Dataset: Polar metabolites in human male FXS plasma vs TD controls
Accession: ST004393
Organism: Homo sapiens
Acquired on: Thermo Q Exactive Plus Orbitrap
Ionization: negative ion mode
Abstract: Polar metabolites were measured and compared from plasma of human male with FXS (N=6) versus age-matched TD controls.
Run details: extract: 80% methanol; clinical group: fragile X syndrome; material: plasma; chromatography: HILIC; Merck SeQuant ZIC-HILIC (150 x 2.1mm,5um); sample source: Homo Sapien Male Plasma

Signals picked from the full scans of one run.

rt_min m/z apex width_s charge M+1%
5.88 91.029 1.1e6 11 - -
5.93 146.045 2.0e6 16 1 6
5.93 95.979 1.1e6 104 - -
5.95 94.979 2.0e7 13 - -
5.95 124.990 6.2e6 14 1 2
5.95 131.035 1.1e6 7 - -
6.00 76.969 5.9e6 10 - -
6.00 189.040 2.1e6 13 1 8
6.04 134.046 6.3e6 27 - -
6.09 155.045 1.7e6 16 1 6
6.12 128.034 1.7e6 14 - -
6.12 187.006 1.1e6 6 - -
6.12 131.034 1.1e6 11 - -
6.12 133.051 8.0e5 17 - -
6.16 163.060 2.6e7 16 1 7
6.16 223.028 2.1e6 15 1 6
6.16 179.055 1.0e6 20 1 7
6.17 327.130 1.3e6 10 1 15
6.19 109.040 1.0e6 6 - -
6.19 311.169 9.2e5 89 1 20
6.19 243.062 4.5e6 14 1 11
6.21 94.979 1.9e7 13 - -
6.21 75.007 8.7e5 37 - -
6.21 325.184 8.3e5 89 - -
6.26 109.039 1.8e6 7 - -
6.28 133.013 9.0e5 9 - -
6.31 129.018 1.2e6 16 - -
6.33 76.969 6.1e6 11 - -
6.33 151.025 9.2e5 16 - -
6.33 96.976 8.6e5 14 - -
6.38 132.056 2.5e6 6 1 7
6.38 117.074 1.2e6 6 - -
6.38 131.035 1.2e6 16 - -
6.38 118.040 1.1e6 7 - -
6.38 121.051 1.0e6 9 - -
6.38 136.051 8.5e5 7 - -
6.38 133.051 8.4e5 10 - -
6.40 134.046 5.9e6 29 - -
6.40 109.039 2.2e6 11 1 6
6.40 83.024 2.0e6 7 - -
6.40 91.029 1.2e6 10 - -
6.40 128.034 1.1e6 7 - -
6.40 92.024 9.3e5 7 - -
6.40 122.035 8.8e5 11 - -
6.43 94.979 2.3e7 11 - -
6.45 116.070 2.6e7 14 1 6
6.47 132.056 1.5e6 7 - -
6.52 76.969 6.7e6 9 - -
6.52 152.001 8.5e5 49 - -
6.55 209.066 8.3e5 17 - -
6.59 94.979 2.6e7 13 - -
6.59 172.957 1.4e7 59 - -
6.59 154.946 6.1e6 59 - -
6.59 128.034 1.2e6 6 - -
6.59 174.954 1.0e6 80 - -
6.64 115.058 9.3e5 6 - -
6.69 94.979 2.3e7 6 - -
6.71 114.055 2.4e7 13 1 6
6.71 105.018 1.8e6 9 - -
6.71 179.055 1.8e6 17 - -
6.71 133.013 1.4e6 30 - -
6.71 95.979 1.4e6 34 - -
6.74 149.044 2.4e6 16 1 7
6.74 132.056 2.1e6 11 - -
6.74 192.087 2.0e6 29 - -
6.76 131.035 1.2e6 11 - -
6.76 91.029 9.3e5 19 - -
6.78 180.066 1.4e7 14 1 9
6.78 76.969 7.0e6 9 - -
6.78 354.032 2.4e6 14 1 14
6.78 168.077 1.5e6 14 - -
6.78 128.034 1.2e6 13 - -
6.83 172.957 1.3e7 9 - -
6.85 165.039 1.2e6 17 1 6
6.88 94.979 2.5e7 10 - -
6.90 76.969 7.1e6 4 - -
6.90 134.046 5.7e6 9 - -
6.93 172.957 1.5e7 13 - -
6.93 232.924 3.3e6 77 - -
6.93 132.056 2.4e6 16 - -
6.93 91.029 1.1e6 11 - -
6.93 131.035 8.5e5 6 - -
6.93 292.892 1.3e6 70 - -
6.95 154.946 6.2e6 21 - -
6.95 173.957 1.6e6 79 - -
6.95 310.902 8.3e5 54 - -
6.97 132.029 1.4e6 9 - -
7.00 76.969 7.2e6 58 - -
7.00 116.070 1.2e6 6 - -
7.00 128.034 1.1e6 11 - -
7.00 96.976 9.4e5 34 - -
7.02 134.046 5.6e6 17 - -
7.04 109.039 1.7e6 6 - -
7.04 131.034 1.1e6 6 - -
7.09 94.979 2.3e7 13 - -
7.09 135.029 1.6e7 11 1 4
7.09 128.034 1.1e6 13 - -
7.12 75.007 8.4e5 34 - -
7.14 335.050 1.7e7 13 1 10
7.16 167.020 6.8e7 27 1 6
7.19 80.915 4.2e6 6 - -
7.19 78.917 3.7e6 6 - -
7.19 132.056 3.0e6 9 - -
7.19 171.067 1.2e6 10 - -
7.19 168.017 9.3e5 26 1 6
7.21 106.040 1.1e7 10 1 5
7.21 107.035 7.1e6 10 - -
7.21 109.039 2.3e6 7 - -
7.21 83.024 2.0e6 9 - -
7.21 121.051 1.3e6 10 - -
7.21 92.024 1.2e6 9 - -
7.21 134.035 1.1e6 10 - -
7.21 122.035 1.0e6 10 - -
7.21 136.050 8.7e5 9 - -
7.21 357.031 8.2e5 13 1 11
7.23 145.051 3.0e6 9 - -
7.23 157.051 1.3e6 10 - -
7.23 118.040 1.3e6 10 - -
7.23 120.056 1.1e6 9 - -
7.23 133.051 1.1e6 11 - -
7.23 159.067 1.0e6 10 - -
7.26 148.051 1.4e6 11 - -
7.26 121.040 8.5e5 58 - -
7.28 94.979 2.3e7 10 - -
7.28 252.884 1.8e6 13 - -
7.33 80.915 9.1e6 10 - -
7.33 78.917 8.1e6 13 - -
7.33 254.882 1.9e6 13 - -
7.33 246.947 1.1e6 11 1 6
7.33 214.783 9.8e5 9 - -
7.33 128.034 9.7e5 6 - -
7.33 216.780 8.1e5 10 - -
7.38 135.029 1.3e7 9 1 4
7.38 149.044 2.2e6 9 1 6
7.40 165.040 1.8e6 21 - -
7.40 75.007 9.0e5 11 - -
7.42 106.040 9.6e6 6 1 6
7.42 107.035 4.7e6 6 1 4
7.42 132.056 2.7e6 6 1 8
7.42 145.051 2.2e6 6 - -
7.42 128.891 2.0e6 4 - -
7.42 109.039 1.8e6 6 - -
7.42 83.024 1.6e6 9 - -
7.42 92.927 1.1e6 7 - -
7.42 148.051 1.1e6 6 - -
7.42 157.051 1.1e6 6 - -
7.42 91.029 1.0e6 6 - -
7.42 122.035 1.0e6 6 - -
7.42 134.035 9.6e5 6 - -
7.42 136.050 9.6e5 6 - -
7.42 162.838 9.1e5 23 - -
7.42 92.024 9.0e5 6 - -
7.42 159.067 8.9e5 6 - -
7.42 171.067 8.8e5 6 - -
7.42 133.051 8.8e5 6 - -
7.42 118.040 8.4e5 6 - -
7.42 94.924 8.3e5 7 - -
7.42 130.040 8.0e5 6 - -
7.45 133.013 1.1e6 21 1 7
7.47 208.934 1.2e7 16 - -
7.47 179.055 2.4e6 16 1 7
7.47 157.036 8.5e5 10 - -
7.48 232.924 4.9e6 9 - -
7.48 336.899 8.2e5 10 1 19
7.50 286.912 4.3e6 9 - -
7.50 128.891 4.2e6 6 1 13
7.50 288.909 1.8e6 10 - -
7.50 258.921 1.7e6 9 - -
7.50 330.919 1.6e6 9 1 25
7.50 312.909 1.4e6 10 1 27
7.50 192.087 8.6e5 16 - -
7.50 98.966 8.4e5 14 - -
7.50 276.932 9.7e5 9 - -
7.52 130.888 5.1e6 10 1 11
7.52 210.931 4.9e6 16 - -
7.52 96.968 2.5e6 11 - -
7.52 92.927 1.8e6 9 - -
7.52 209.934 1.2e6 16 - -
7.52 406.903 1.1e6 8 1 20
7.54 217.048 1.7e7 11 1 7
7.54 181.071 3.6e6 13 - -
7.54 128.034 2.8e6 19 - -
7.54 285.046 2.7e6 9 1 5
7.54 75.007 8.6e5 20 - -
7.55 302.066 9.4e5 15 1 12
7.57 117.018 1.9e6 20 - -
7.57 129.018 8.4e5 13 - -
7.59 191.055 1.6e6 20 1 8
7.59 160.841 8.9e5 23 - -
7.61 197.807 1.5e6 23 - -
7.61 195.810 1.0e6 24 - -
7.61 174.828 9.6e5 27 - -
7.64 94.979 1.8e7 4 - -
7.66 170.832 4.5e6 27 1 5
7.69 168.835 2.9e6 27 - -
7.69 132.056 1.6e6 6 - -
7.71 293.010 9.5e5 10 1 8
7.73 215.032 3.6e7 19 1 7
7.76 157.051 9.9e5 16 - -
7.76 134.035 8.0e5 16 - -
7.76 133.051 8.0e5 4 - -
7.76 120.056 8.0e5 11 - -
7.78 106.040 7.2e6 16 1 6
7.78 107.035 4.9e6 16 1 4
7.78 145.051 1.9e6 11 1 9
7.78 71.012 1.6e6 9 - -
7.78 121.051 1.0e6 17 - -
7.78 118.040 1.0e6 14 1 7
7.78 85.028 9.7e5 10 - -
7.78 171.067 8.4e5 17 - -
7.78 130.040 8.2e5 16 - -
7.81 94.979 2.3e7 11 - -
7.81 83.024 1.0e6 16 - -
7.83 118.050 1.4e7 13 1 4
7.83 298.114 3.3e6 13 1 11
7.83 74.023 1.2e6 16 - -
7.85 96.976 8.6e5 4 - -
7.88 165.040 6.5e6 13 1 6
7.90 154.061 4.7e7 14 1 7
7.90 160.081 1.6e6 14 - -
7.92 88.039 1.2e7 6 - -
7.92 93.045 9.6e5 13 - -
7.92 112.050 9.0e5 6 - -
7.92 334.126 8.3e5 13 1 13
7.95 94.979 2.9e7 9 - -
7.95 237.124 1.0e6 40 - -
7.97 76.969 7.6e6 7 - -
7.97 134.046 6.4e6 88 - -
7.97 107.035 3.8e6 6 - -
7.97 130.050 3.2e6 10 1 5
7.97 172.957 3.2e6 28 - -
7.97 132.056 1.8e6 6 - -
7.97 119.034 8.2e5 20 - -
7.98 310.115 1.3e6 10 1 14
7.99 88.039 1.7e7 10 1 3
7.99 112.050 1.4e6 11 - -
7.99 130.061 1.4e6 9 - -
8.02 179.055 3.8e6 17 - -
8.02 87.007 1.1e6 26 - -
8.02 96.976 1.0e6 10 - -
8.04 367.105 1.2e7 13 1 14
8.04 113.023 5.3e6 26 1 6
8.04 89.023 5.2e6 124 - -
8.04 101.023 3.0e6 34 - -
8.04 71.012 2.9e6 7 - -
8.04 192.087 1.9e6 31 - -
8.04 85.028 1.7e6 20 1 5
8.04 131.034 1.5e6 28 - -
8.04 125.023 1.5e6 33 - -
8.04 143.034 1.5e6 28 - -
8.05 366.109 3.1e6 13 - -
8.05 361.008 1.1e6 16 1 13
8.07 161.045 6.1e6 51 1 7
8.09 76.969 7.3e6 7 - -
8.09 107.035 5.1e6 6 - -
8.09 109.039 2.7e6 10 - -
8.09 145.051 2.0e6 4 - -
8.09 83.024 1.6e6 6 - -
8.09 148.051 9.3e5 6 - -
8.09 92.024 9.1e5 6 - -
8.09 87.007 9.1e5 16 - -
8.09 133.051 9.0e5 6 - -
8.09 122.035 8.6e5 6 - -
8.14 94.979 2.7e7 14 - -
8.14 195.050 8.2e6 17 1 6
8.14 325.126 4.4e6 12 1 13
8.16 145.061 8.4e7 14 1 6
8.16 125.023 1.3e6 13 - -
8.16 313.113 1.3e6 10 1 11
8.18 124.006 4.2e7 16 1 2
8.18 127.050 7.6e6 16 - -
8.18 131.045 2.8e6 6 - -
8.18 79.956 1.2e6 13 - -
8.21 106.040 1.2e7 4 1 5
8.21 107.035 8.7e6 4 - -
8.21 128.034 7.4e6 17 - -
8.21 145.051 3.6e6 4 - -
8.21 109.039 3.4e6 4 1 5
8.21 83.024 2.0e6 6 - -
8.21 121.051 1.9e6 6 - -
8.21 131.034 1.9e6 11 - -
8.21 122.035 1.7e6 4 - -
8.21 118.040 1.7e6 4 - -
8.21 91.029 1.6e6 6 - -
8.21 148.051 1.5e6 6 - -
8.21 157.051 1.4e6 4 - -
8.21 82.028 1.4e6 7 - -
8.21 171.067 1.3e6 6 - -
8.21 134.035 1.3e6 4 - -
8.21 130.040 1.2e6 4 - -
8.21 163.061 1.2e6 6 - -
8.21 133.051 1.2e6 6 - -
8.21 159.067 1.1e6 4 - -
8.21 136.051 1.1e6 6 - -
8.21 92.024 1.1e6 6 - -
8.21 120.056 1.0e6 6 - -
8.21 105.045 1.0e6 6 - -
8.21 90.008 9.2e5 6 - -
8.21 175.062 8.9e5 4 - -
8.21 121.040 8.6e5 53 - -
8.21 150.066 8.5e5 6 - -
8.21 186.078 8.2e5 4 - -
8.21 292.059 8.1e5 10 - -
8.23 95.979 1.5e6 71 - -
8.25 319.027 1.7e6 16 - -
8.28 94.979 2.7e7 10 - -
8.28 113.034 1.1e6 11 - -
8.30 131.045 6.1e6 9 1 4
8.30 172.957 3.4e6 7 - -
8.30 466.124 2.4e6 8 1 16
8.30 154.946 1.4e6 37 - -
8.30 133.013 1.1e6 31 - -
8.33 341.109 8.2e5 13 1 14
8.35 215.067 3.5e7 7 1 9
8.35 132.029 2.3e6 9 1 4
8.35 389.033 1.1e6 4 1 16
8.35 325.185 1.1e6 7 1 19
8.35 315.042 2.8e6 7 1 12
8.35 311.169 1.2e6 9 1 19
8.37 133.013 1.2e6 9 - -
8.40 94.979 2.3e7 6 - -
8.40 145.051 1.4e6 6 - -
8.44 164.011 3.4e7 4 - -
8.44 96.976 9.7e5 7 - -
8.47 76.969 7.5e6 21 - -
8.47 89.023 2.8e6 11 - -
8.47 90.970 1.9e6 7 - -
8.49 106.040 9.7e6 4 - -
8.49 107.035 5.6e6 4 - -
8.49 145.051 2.5e6 4 - -
8.49 109.039 2.3e6 6 - -
8.49 163.061 1.1e6 6 - -
8.49 91.029 1.0e6 6 - -
8.49 134.035 9.5e5 4 - -
8.49 92.024 8.2e5 6 - -
8.49 133.051 8.1e5 6 - -
8.52 166.007 1.9e6 11 - -
8.52 329.031 1.8e8 12 1 11
8.52 351.013 1.1e6 17 - -
8.52 663.062 9.6e5 10 1 29
8.52 659.570 9.1e5 8 1 14
8.54 291.084 2.1e8 17 1 11
8.54 659.069 2.6e7 8 1 22
8.54 164.512 9.0e6 11 2 16
8.54 156.022 2.5e6 11 - -
8.54 721.070 1.9e6 11 1 25
8.54 247.094 1.3e6 15 1 10
8.54 333.023 4.2e6 12 1 9
8.54 494.050 3.4e6 8 2 32
8.54 643.091 2.7e6 8 1 38
8.54 284.033 1.4e6 10 1 8
8.54 697.016 1.2e6 8 - -
8.56 313.053 9.7e6 13 1 19
8.57 291.097 1.4e6 16 - -
8.59 161.045 3.1e6 7 - -
8.59 273.073 1.4e6 17 - -
8.61 74.023 3.0e6 7 1 3
8.61 96.976 9.0e5 7 - -
8.63 106.040 3.6e6 4 - -
8.63 104.034 1.9e6 8 - -
8.70 94.979 2.9e7 9 - -
8.70 89.023 2.4e6 4 - -
8.70 146.045 1.5e6 11 1 8
8.73 76.969 7.5e6 9 - -
8.73 174.040 3.8e6 10 1 6
8.73 107.035 3.2e6 7 - -
8.75 131.081 2.1e6 7 - -
8.75 128.034 1.7e6 9 - -
8.75 172.957 1.4e6 9 - -
8.80 315.042 8.3e7 11 1 11
8.80 174.088 1.4e6 14 1 7
8.80 352.997 8.8e5 11 - -
8.82 161.045 3.1e6 10 - -
8.87 76.969 7.7e6 9 - -
8.87 132.029 1.2e6 13 - -
8.88 343.995 6.1e6 16 1 11
8.89 311.169 8.6e5 24 1 24
8.92 133.013 1.2e6 7 - -
8.94 161.045 3.1e6 17 - -
8.94 208.934 1.0e6 22 - -
8.94 87.007 8.2e5 16 - -
8.97 95.979 1.7e6 22 - -
8.99 133.013 1.5e6 4 - -
9.01 260.023 1.3e6 12 1 10
9.02 296.038 2.7e6 14 1 8
9.04 76.969 8.2e6 12 - -
9.04 134.046 5.6e6 20 - -
9.04 96.976 1.1e6 20 - -
9.04 274.105 1.0e6 10 1 12
9.09 94.979 3.0e7 12 1 0
9.09 117.018 1.3e6 23 1 7
9.14 134.046 5.8e6 6 - -
9.16 133.013 1.5e6 12 - -
9.18 147.029 5.6e6 22 1 6
9.18 129.018 3.9e6 17 1 5
9.18 191.019 3.9e6 22 1 7
9.18 87.007 3.2e6 25 - -
9.21 160.024 1.0e6 10 - -
9.23 107.035 3.1e6 29 - -
9.23 132.056 1.2e6 12 1 7
